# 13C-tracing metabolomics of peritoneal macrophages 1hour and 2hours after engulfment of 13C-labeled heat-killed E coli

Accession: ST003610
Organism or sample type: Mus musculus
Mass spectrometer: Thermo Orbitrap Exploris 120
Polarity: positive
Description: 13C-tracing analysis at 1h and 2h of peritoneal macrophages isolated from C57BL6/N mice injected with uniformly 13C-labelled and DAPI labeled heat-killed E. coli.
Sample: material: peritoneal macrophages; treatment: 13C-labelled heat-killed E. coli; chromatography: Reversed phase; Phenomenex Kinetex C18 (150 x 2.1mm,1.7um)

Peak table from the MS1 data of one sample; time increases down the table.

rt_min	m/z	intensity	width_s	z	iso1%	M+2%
2.17	140.082	3.1e5	4	-	-	-
2.17	71.163	1.9e5	2	-	-	-
2.17	239.149	1.8e5	4	-	-	-
2.17	659.098	1.2e5	1	3	117	-
2.17	673.772	8.4e4	2	3	139	-
2.17	125.071	7.9e4	3	-	-	-
2.17	601.393	8.8e5	2	1	31	-
2.17	66.271	1.7e5	2	-	-	-
2.17	340.321	1.5e5	3	-	-	-
2.17	470.384	1.3e5	2	-	-	-
2.17	644.422	1.3e5	2	3	85	-
2.17	500.275	1.0e5	1	-	-	-
2.18	557.366	7.6e5	2	1	31	7
2.18	448.340	4.1e5	2	1	23	-
2.18	274.184	4.1e5	4	1	13	-
2.18	478.293	4.1e5	4	1	27	-
2.18	460.233	1.2e5	2	-	-	-
2.18	615.071	1.1e5	2	3	100	-
2.18	465.188	8.2e4	2	-	-	-
2.18	235.133	8.1e4	2	-	-	-
2.18	631.732	8.0e4	1	-	-	-
2.18	703.274	6.0e5	2	1	45	-
2.18	288.253	3.2e5	2	-	-	-
2.18	183.080	2.2e5	1	-	-	-
2.18	822.498	1.8e5	2	1	63	-
2.18	629.747	1.7e5	2	3	102	-
2.18	600.396	1.5e5	1	3	104	-
2.18	195.123	1.1e5	3	-	-	-
2.18	748.615	1.1e5	14	-	-	-
2.18	321.240	7.9e4	9	-	-	-
2.19	513.340	7.0e5	2	1	33	-
2.19	469.314	6.6e5	2	1	29	-
2.19	528.309	5.0e5	2	1	38	-
2.19	761.589	5.0e5	21	-	-	-
2.19	698.319	4.4e5	2	1	40	-
2.19	337.235	2.4e5	3	-	-	-
2.19	637.468	1.3e5	3	2	89	-
2.19	140.118	1.3e5	5	-	-	-
2.19	378.212	1.1e5	2	-	-	-
2.19	101.108	9.2e4	4	-	-	-
2.19	404.337	8.6e4	1	-	-	-
2.19	81.070	8.2e4	2	-	-	-
2.19	228.269	8.0e4	8	-	-	-
2.19	292.225	7.6e4	2	-	-	-
2.19	420.332	1.5e6	2	1	21	4
2.19	286.310	1.5e6	4	1	17	4
2.19	376.306	8.6e5	2	1	21	-
2.19	381.261	4.6e5	2	1	19	-
2.19	425.287	4.3e5	2	1	21	-
2.19	735.573	4.1e5	18	-	-	-
2.19	328.357	4.1e5	2	1	23	-
2.19	307.188	4.1e5	2	1	18	-
2.19	337.105	2.3e5	2	-	-	-
2.19	392.288	1.9e5	2	-	-	-
2.19	297.242	1.7e5	5	-	-	-
2.19	356.389	1.7e5	2	-	-	-
2.19	571.045	1.6e5	1	3	105	-
2.19	302.233	1.5e5	2	-	-	-
2.19	191.179	1.2e5	2	-	-	-
2.19	69.070	1.2e5	2	-	-	-
2.19	585.720	1.2e5	2	3	140	-
2.19	273.258	1.1e5	2	-	-	-
2.19	341.269	1.0e5	2	-	-	-
2.19	657.325	9.5e4	4	-	-	-
2.19	550.291	8.3e4	3	-	-	-
2.19	285.206	7.7e4	2	-	-	-
2.20	370.368	2.5e5	2	1	30	-
2.20	770.607	1.3e5	23	-	-	-
2.20	554.288	1.3e5	2	-	-	-
2.20	332.331	1.3e6	3	1	26	-
2.20	566.322	7.3e5	5	1	32	-
2.20	568.340	6.5e5	3	1	39	8
2.20	590.322	2.1e5	2	1	34	-
2.20	556.369	1.1e5	2	3	115	-
2.20	541.694	1.1e5	1	3	84	-
2.20	279.232	7.6e4	16	-	-	-
2.20	734.570	9.3e5	23	-	-	-
2.20	428.373	5.6e5	4	1	28	-
2.20	806.570	4.8e5	14	-	-	-
2.20	838.633	2.6e5	18	1	52	-
2.20	732.362	1.9e5	2	2	89	-
2.20	815.696	1.8e5	18	-	-	-
2.20	729.884	1.6e5	2	2	58	-
2.20	467.364	1.2e5	2	-	-	-
2.20	281.248	1.2e5	4	-	-	-
2.20	299.258	1.2e5	2	-	-	-
2.20	478.322	1.2e5	2	-	-	-
2.20	527.018	9.5e4	2	-	-	-
2.20	727.406	8.6e4	1	-	-	-
2.20	253.216	8.2e4	2	-	-	-
2.21	452.374	5.3e5	2	1	36	-
2.21	469.371	1.5e5	2	-	-	-
2.21	193.122	1.3e5	2	-	-	-
2.21	802.381	9.5e4	1	2	79	-
2.21	244.227	8.2e4	1	-	-	-
2.21	824.653	8.1e4	17	-	-	-
2.21	796.385	8.0e4	1	2	86	-
2.21	167.070	8.9e5	2	1	9	-
2.21	615.957	9.4e4	4	-	-	-
2.22	530.288	1.1e6	2	1	28	-
